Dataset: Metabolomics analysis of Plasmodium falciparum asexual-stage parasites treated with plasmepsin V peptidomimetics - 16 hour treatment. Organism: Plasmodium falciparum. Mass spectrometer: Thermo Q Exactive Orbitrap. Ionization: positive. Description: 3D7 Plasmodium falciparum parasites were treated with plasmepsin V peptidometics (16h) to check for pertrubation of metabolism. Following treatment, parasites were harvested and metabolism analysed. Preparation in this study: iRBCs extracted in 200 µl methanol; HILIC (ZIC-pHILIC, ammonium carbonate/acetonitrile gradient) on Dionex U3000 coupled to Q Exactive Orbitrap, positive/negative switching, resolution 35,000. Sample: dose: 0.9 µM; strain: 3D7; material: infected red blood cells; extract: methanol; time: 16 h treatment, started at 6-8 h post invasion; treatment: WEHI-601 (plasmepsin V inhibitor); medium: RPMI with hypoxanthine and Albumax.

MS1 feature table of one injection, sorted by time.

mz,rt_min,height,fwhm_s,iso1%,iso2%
268.104,13.70,1.1e5,19,-,-
277.730,13.70,6.7e4,9,-,-
214.128,13.70,6.2e4,16,-,-
203.048,13.70,5.5e4,7,-,-
162.112,13.70,4.7e4,12,-,-
169.086,13.70,4.5e4,7,-,-
701.491,13.70,4.2e4,9,-,-
130.159,13.70,3.7e4,6,-,-
183.069,13.72,8.6e4,18,-,-
382.127,13.72,6.8e4,12,-,-
401.125,13.72,5.3e4,5,-,-
212.015,13.72,5.1e4,16,-,-
148.068,13.73,1.2e5,12,-,-
235.688,13.73,5.3e4,20,-,-
111.044,13.75,2.1e5,20,-,-
231.145,13.75,9.9e4,13,-,-
204.087,13.75,5.3e4,11,-,-
227.138,13.75,4.6e4,11,-,-
106.086,13.75,3.9e4,14,-,-
212.062,13.76,1.0e5,8,-,-
340.338,13.76,7.7e4,4,-,-
340.191,13.76,6.9e4,8,-,-
189.095,13.76,6.6e4,4,-,-
85.028,13.76,6.2e4,8,-,-
87.044,13.76,5.2e4,16,-,-
453.239,13.76,5.0e4,8,-,-
289.049,13.76,4.9e4,7,-,-
738.949,13.76,4.8e4,7,-,-
226.108,13.76,4.3e4,11,-,-
332.090,13.78,2.3e5,42,-,-
599.401,13.78,5.4e4,9,-,-
185.090,13.80,1.7e5,19,-,-
729.999,13.80,1.1e5,7,-,-
183.108,13.80,5.4e4,10,-,-
740.948,13.80,4.9e4,7,-,-
99.044,13.81,1.2e5,16,-,-
340.302,13.81,9.0e4,13,-,-
104.107,13.81,5.3e4,18,-,-
300.204,13.83,7.1e4,11,-,-
739.984,13.83,5.5e4,9,-,-
362.075,13.84,1.3e5,12,-,-
302.564,13.84,7.6e4,6,-,-
511.075,13.84,5.2e4,10,-,-
125.000,13.84,5.0e4,10,-,-
884.533,13.84,4.8e4,11,-,-
212.175,13.84,3.6e4,21,-,-
344.065,13.86,2.7e5,13,13,-
237.063,13.86,1.1e5,15,-,-
336.086,13.86,8.1e4,10,-,-
188.115,13.86,6.3e4,5,-,-
199.169,13.86,5.5e4,7,-,-
183.065,13.86,5.0e4,7,-,-
401.175,13.86,3.7e4,15,-,-
186.077,13.86,3.6e4,12,-,-
473.119,13.88,3.1e5,14,-,-
709.071,13.88,1.2e5,18,-,-
230.079,13.88,5.7e4,9,-,-
198.089,13.88,4.5e4,16,-,-
261.144,13.88,4.4e4,6,-,-
715.062,13.89,2.5e5,20,-,-
883.534,13.89,5.2e4,13,-,-
451.135,13.89,3.7e4,5,-,-
717.059,13.91,1.8e5,20,-,-
100.112,13.91,8.9e4,11,-,-
358.979,13.91,4.1e4,16,-,-
112.050,13.92,1.2e5,11,-,-
224.084,13.92,6.9e4,16,-,-
340.047,13.92,5.2e4,5,-,-
707.073,13.92,5.0e4,8,-,-
474.122,13.92,4.7e4,10,-,-
723.529,13.92,4.6e4,9,-,-
564.519,13.92,4.0e4,11,-,-
174.087,13.94,3.1e5,22,-,-
711.068,13.94,2.5e5,21,20,-
240.108,13.94,1.8e5,16,-,-
413.179,13.94,6.9e4,13,-,-
338.050,13.94,5.2e4,7,-,-
241.091,13.94,5.0e4,10,-,-
294.206,13.94,3.6e4,6,-,-
320.717,13.94,3.6e4,14,-,-
90.055,13.95,2.3e5,4,-,-
342.265,13.95,7.8e4,8,-,-
714.064,13.95,6.3e4,13,-,-
212.062,13.95,5.7e4,5,-,-
340.192,13.95,5.1e4,5,-,-
179.041,13.95,4.5e4,5,-,-
731.997,13.97,2.1e5,22,-,-
737.989,13.97,1.1e5,21,-,-
719.056,13.97,1.0e5,9,-,-
308.033,13.97,6.7e4,4,-,-
133.049,13.97,6.6e4,8,-,-
733.994,13.99,2.2e5,23,-,-
330.139,13.99,1.3e5,11,-,-
169.049,13.99,1.1e5,13,-,-
669.177,13.99,9.4e4,13,36,-
284.221,13.99,6.3e4,4,-,-
264.119,13.99,6.1e4,10,-,-
112.896,14.00,2.6e5,25,-,-
187.060,14.00,2.1e5,17,-,-
247.092,14.00,1.7e5,11,-,-
372.149,14.00,7.4e4,12,-,-
177.091,14.00,6.4e4,11,-,-
280.162,14.00,3.4e4,7,-,-
280.051,14.02,1.5e5,10,-,-
773.852,14.02,7.2e4,9,-,-
750.927,14.02,6.8e4,9,-,-
385.153,14.02,3.7e4,23,-,-
351.068,14.03,1.3e5,14,-,-
148.054,14.03,4.0e4,9,-,-
235.021,14.05,2.5e5,12,-,-
735.992,14.05,2.4e5,24,-,-
114.055,14.05,1.3e5,9,-,-
114.893,14.05,1.1e5,20,-,-
286.149,14.05,1.1e5,10,-,-
343.151,14.05,9.8e4,6,-,-
308.120,14.06,2.1e5,11,-,-
291.064,14.06,2.0e5,12,-,-
349.766,14.06,1.2e5,7,-,-
245.059,14.06,1.1e5,5,-,-
756.919,14.06,1.0e5,12,-,-
307.944,14.06,4.4e4,7,-,-
170.021,14.08,2.6e5,13,-,-
281.045,14.08,1.5e5,10,-,-
752.924,14.08,1.3e5,6,-,-
479.916,14.08,1.3e5,12,-,-
87.079,14.08,1.1e5,6,-,-
277.103,14.08,1.1e5,6,-,-
462.348,14.08,5.1e4,7,-,-
290.080,14.10,1.6e5,17,-,-
203.052,14.10,1.2e5,7,-,-
775.850,14.10,1.1e5,3,-,-
331.755,14.11,2.2e5,19,-,-
134.069,14.11,1.7e5,10,-,-
162.022,14.11,1.0e5,10,-,-
262.085,14.11,6.3e4,13,-,-
179.048,14.13,2.9e5,15,-,-
233.059,14.13,2.5e5,12,-,-
653.129,14.14,2.8e5,11,-,-
495.891,14.14,2.3e5,17,-,-
731.038,14.14,2.0e5,10,-,-
519.178,14.14,2.0e5,8,-,-
133.063,14.14,1.4e5,10,-,-
85.064,14.14,6.0e4,11,-,-
391.283,14.16,2.4e5,4,-,-
368.028,14.16,2.0e5,12,-,-
386.001,14.16,2.0e5,9,-,-
221.024,14.16,1.4e5,13,-,-
87.079,14.17,2.7e5,7,-,-
766.993,14.17,2.4e5,7,-,-
615.172,14.19,2.7e5,10,-,-
439.160,14.19,2.4e5,9,-,-
584.411,14.19,1.7e5,7,-,-
810.579,14.19,1.7e5,8,-,-
413.790,14.19,1.5e5,7,-,-
693.081,14.19,8.0e4,7,-,-
277.229,14.20,3.0e5,17,-,-
405.984,14.20,2.4e5,17,-,-
115.050,14.20,8.7e4,17,-,-
385.005,14.20,6.5e4,13,-,-
497.888,14.22,1.6e5,10,-,-
158.021,14.25,2.4e5,5,-,-
697.538,14.27,2.1e5,6,-,-
456.350,14.30,5.1e4,5,-,-
262.050,14.31,2.1e5,16,-,-
195.977,14.31,1.8e5,9,-,-
185.069,14.31,1.3e5,9,-,-
94.929,14.33,2.6e5,11,-,-
171.113,14.33,2.1e5,86,-,-
184.051,14.33,1.6e5,11,-,-
98.984,14.34,7.2e4,9,-,-
190.071,14.34,4.8e4,7,-,-
224.027,14.36,2.2e5,11,-,-
259.985,14.36,2.1e5,11,-,-
118.122,14.36,1.6e5,17,-,-
244.201,14.36,1.5e5,33,-,-
206.055,14.36,1.2e5,12,-,-
357.282,14.36,5.4e4,6,-,-
156.063,14.38,1.2e5,16,-,-
184.095,14.39,1.6e5,11,-,-
364.117,14.39,9.9e4,7,-,-
222.040,14.39,3.6e4,8,-,-
157.074,14.41,2.2e5,25,-,-
160.901,14.41,1.5e5,11,-,-
223.032,14.41,1.4e5,12,-,-
124.999,14.41,1.1e5,11,-,-
349.765,14.41,1.0e5,11,-,-
184.011,14.41,7.7e4,6,-,-
156.059,14.41,3.9e4,6,-,-
156.128,14.41,3.7e4,7,-,-
257.152,14.41,3.5e4,10,-,-
100.112,14.42,1.0e5,27,-,-
384.149,14.42,8.3e4,10,-,-
340.163,14.42,3.4e4,13,-,-
132.096,14.44,2.3e5,5,-,-
306.129,14.44,1.3e5,9,-,-
470.144,14.44,9.4e4,13,-,-
158.081,14.44,8.9e4,11,-,-
383.216,14.44,7.4e4,5,-,-
453.278,14.44,7.3e4,6,-,-
247.166,14.44,6.7e4,15,-,-
194.084,14.44,6.4e4,19,-,-
86.096,14.44,6.0e4,9,-,-
761.704,14.44,5.8e4,7,-,-
237.108,14.46,1.4e5,11,-,-
263.087,14.46,1.2e5,8,-,-
156.090,14.46,1.1e5,10,-,-
268.084,14.46,6.6e4,18,-,-
245.954,14.46,5.9e4,8,-,-
476.743,14.46,5.7e4,6,-,-
599.400,14.46,5.7e4,17,-,-
112.087,14.46,5.6e4,6,-,-
378.785,14.46,5.3e4,6,-,-
216.868,14.47,6.2e4,7,-,-
661.751,14.49,1.1e5,17,-,-
195.122,14.49,9.7e4,12,-,-
88.075,14.49,5.9e4,5,-,-
189.123,14.49,5.7e4,16,-,-
400.243,14.49,5.6e4,19,-,-
215.618,14.50,1.0e5,10,-,-
209.069,14.50,7.5e4,13,-,-
219.015,14.50,3.5e4,9,-,-
232.091,14.52,2.2e5,14,-,-
342.265,14.52,5.3e4,19,-,-
340.315,14.52,5.0e4,7,-,-
207.998,14.52,4.8e4,14,-,-
150.027,14.52,4.5e4,15,-,-
249.108,14.54,2.9e5,15,-,-
340.225,14.54,8.1e4,9,-,-
373.232,14.54,5.9e4,10,-,-
309.058,14.54,5.2e4,12,-,-
131.034,14.54,3.5e4,14,-,-
158.154,14.54,3.3e4,18,-,-
148.050,14.55,2.0e5,9,-,-
148.039,14.55,2.0e5,13,-,-
263.926,14.55,1.3e5,20,-,-
225.970,14.55,1.1e5,16,-,-
359.147,14.55,7.6e4,12,-,-
786.756,14.55,6.3e4,8,-,-
410.979,14.55,6.0e4,10,-,-
686.800,14.55,5.9e4,14,-,-
212.056,14.55,4.4e4,6,-,-
156.052,14.55,3.4e4,9,-,-
408.981,14.57,2.7e5,12,-,-
317.894,14.57,2.1e5,19,-,-
270.048,14.57,1.9e5,12,-,-
149.058,14.57,1.8e5,11,-,-
167.034,14.57,1.4e5,20,-,-
631.944,14.57,1.1e5,10,-,-
486.890,14.57,1.0e5,10,-,-
784.758,14.57,1.0e5,9,-,-
707.855,14.57,8.5e4,11,-,-
671.897,14.57,6.1e4,10,-,-
319.892,14.58,8.0e4,11,-,-
351.068,14.58,7.6e4,6,-,-
276.195,14.58,6.8e4,10,-,-
472.375,14.58,6.0e4,20,-,-
384.114,14.58,5.7e4,9,-,-
212.129,14.58,5.6e4,10,-,-
268.036,14.58,3.8e4,9,-,-
213.178,14.58,3.2e4,14,-,-
274.103,14.60,2.9e5,13,-,-
269.055,14.60,2.1e5,10,-,-
617.177,14.60,1.5e5,10,-,-
220.030,14.60,1.5e5,14,-,-
323.144,14.60,1.4e5,7,-,-
161.096,14.60,1.2e5,10,-,-
807.808,14.60,7.5e4,10,-,-
268.104,14.60,6.2e4,25,-,-
430.963,14.60,6.2e4,6,-,-
204.005,14.60,3.7e4,14,-,-
391.283,14.62,2.3e5,672,-,-
335.064,14.62,1.9e5,13,-,-
484.892,14.62,1.8e5,10,-,-
371.025,14.62,1.2e5,9,-,-
669.899,14.62,1.1e5,11,-,-
258.118,14.62,8.6e4,12,-,-
130.966,14.62,6.0e4,12,-,-
174.087,14.62,6.0e4,9,-,-
679.449,14.62,4.0e4,11,-,-
144.982,14.63,1.8e5,335,-,-
461.839,14.63,1.2e5,17,-,-
584.847,14.63,1.1e5,7,-,-
684.803,14.63,1.0e5,15,-,-
130.066,14.65,1.8e5,8,-,-
361.883,14.65,1.1e5,18,-,-
399.839,14.65,9.2e4,14,-,-
761.706,14.65,8.6e4,9,-,-
452.359,14.65,7.4e4,28,-,-
499.795,14.65,4.2e4,16,-,-
130.031,14.66,1.8e5,9,-,-
302.565,14.66,1.3e5,5,28,-
340.180,14.66,7.9e4,9,-,-
392.286,14.66,7.8e4,7,-,-
462.349,14.66,7.7e4,11,-,-
813.681,14.66,3.6e4,14,-,-
195.065,14.66,3.5e4,7,-,-
221.024,14.68,1.3e5,10,-,-
195.079,14.68,4.5e4,7,-,-
264.119,14.69,4.9e4,13,-,-
679.570,14.69,4.3e4,8,-,-
413.287,14.71,1.7e5,14,-,-
310.113,14.71,7.5e4,14,-,-
130.060,14.73,3.0e5,19,-,-
180.086,14.73,1.3e5,14,-,-
815.697,14.73,7.9e4,14,-,-
722.767,14.73,5.2e4,13,-,-
284.222,14.73,4.9e4,25,-,-
233.035,14.73,3.8e4,9,-,-
171.076,14.74,1.3e5,8,-,-
160.901,14.74,1.2e5,81,-,-
131.047,14.74,6.4e4,8,-,-
322.944,14.74,3.8e4,10,-,-
85.048,14.76,1.0e5,6,-,-
398.324,14.76,3.8e4,21,-,-
130.010,14.77,1.4e5,10,-,-
293.145,14.79,1.5e5,7,-,-
340.302,14.79,1.3e5,43,-,-
422.900,14.79,4.6e4,10,-,-
145.097,14.79,4.1e4,7,-,-
167.022,14.81,2.5e5,17,-,-
224.986,14.81,9.7e4,10,-,-
351.250,14.81,8.0e4,9,-,-
186.029,14.81,5.0e4,10,-,-
409.153,14.82,1.8e5,10,-,-
260.944,14.82,1.7e5,12,-,-
340.216,14.82,1.4e5,49,-,-
718.469,14.82,1.1e5,20,-,-
209.165,14.82,1.0e5,9,-,-
679.570,14.82,4.6e4,14,-,-
131.047,14.84,1.4e5,10,-,-
160.180,14.84,1.0e5,14,-,-
302.565,14.84,9.3e4,10,-,-
176.868,14.84,5.0e4,14,-,-
358.163,14.85,1.2e5,16,-,-
434.075,14.85,4.3e4,12,-,-
340.327,14.87,6.3e4,6,-,-
649.735,14.87,4.6e4,15,-,-
679.450,14.87,3.5e4,21,-,-
147.032,14.88,3.0e5,12,-,-
214.100,14.88,1.2e5,27,-,-
147.106,14.88,1.0e5,10,-,-
413.790,14.90,7.5e4,10,-,-
151.096,14.90,6.5e4,11,-,-
130.068,14.92,1.5e5,5,-,-
489.115,14.92,8.9e4,12,-,-
847.644,14.92,8.2e4,5,-,-
749.690,14.92,7.1e4,11,-,-
298.813,14.93,5.7e4,3,-,-
209.956,14.95,2.5e5,12,-,-
247.912,14.95,1.8e5,13,-,-
173.021,14.95,1.0e5,11,-,-
647.735,14.95,9.1e4,11,-,-
285.241,14.95,6.6e4,3,-,-
309.912,14.95,6.1e4,6,-,-
547.780,14.95,4.9e4,9,-,-
351.249,14.95,4.3e4,7,-,-
245.061,14.96,1.5e5,12,-,-
172.000,14.96,1.5e5,12,-,-
747.691,14.96,7.9e4,12,-,-
218.110,14.96,7.0e4,4,-,-
385.823,14.96,6.1e4,6,-,-
285.155,14.98,7.9e4,15,-,-
288.119,14.98,6.7e4,12,-,-
157.074,14.98,5.8e4,26,-,-
232.598,14.98,5.5e4,9,-,-
447.825,14.98,5.2e4,10,-,-
497.336,14.98,4.2e4,5,-,-
118.086,15.00,3.1e5,26,-,-
431.072,15.00,8.3e4,12,-,-
340.177,15.01,4.2e4,9,-,-
143.081,15.01,3.7e4,10,-,-
347.868,15.03,6.3e4,11,-,-
142.026,15.03,3.3e4,7,-,-
336.047,15.04,1.8e5,13,-,-
87.044,15.04,1.1e5,14,-,-
86.060,15.04,6.9e4,12,-,-
251.164,15.04,6.8e4,8,-,-
88.039,15.04,3.9e4,10,-,-
188.103,15.06,6.4e4,7,-,-
238.092,15.06,4.2e4,8,-,-
203.114,15.08,5.3e4,13,-,-
375.198,15.08,4.6e4,11,-,-
340.203,15.08,4.6e4,16,-,-
760.630,15.08,3.9e4,3,-,-
689.677,15.08,3.6e4,6,-,-
326.280,15.08,3.6e4,6,-,-
216.868,15.08,3.5e4,39,-,-
244.165,15.09,2.1e5,21,9,-
300.204,15.09,6.3e4,13,-,-
157.170,15.09,5.7e4,6,-,-
158.154,15.09,5.2e4,6,-,-
239.127,15.09,4.7e4,6,-,-
393.311,15.09,4.1e4,6,-,-
959.537,15.09,4.0e4,6,-,-
116.034,15.11,1.0e5,21,-,-
258.118,15.11,6.9e4,19,-,-
194.084,15.11,6.3e4,7,-,-
222.112,15.11,4.7e4,11,-,-
257.151,15.11,3.8e4,5,-,-
209.069,15.11,3.8e4,19,-,-
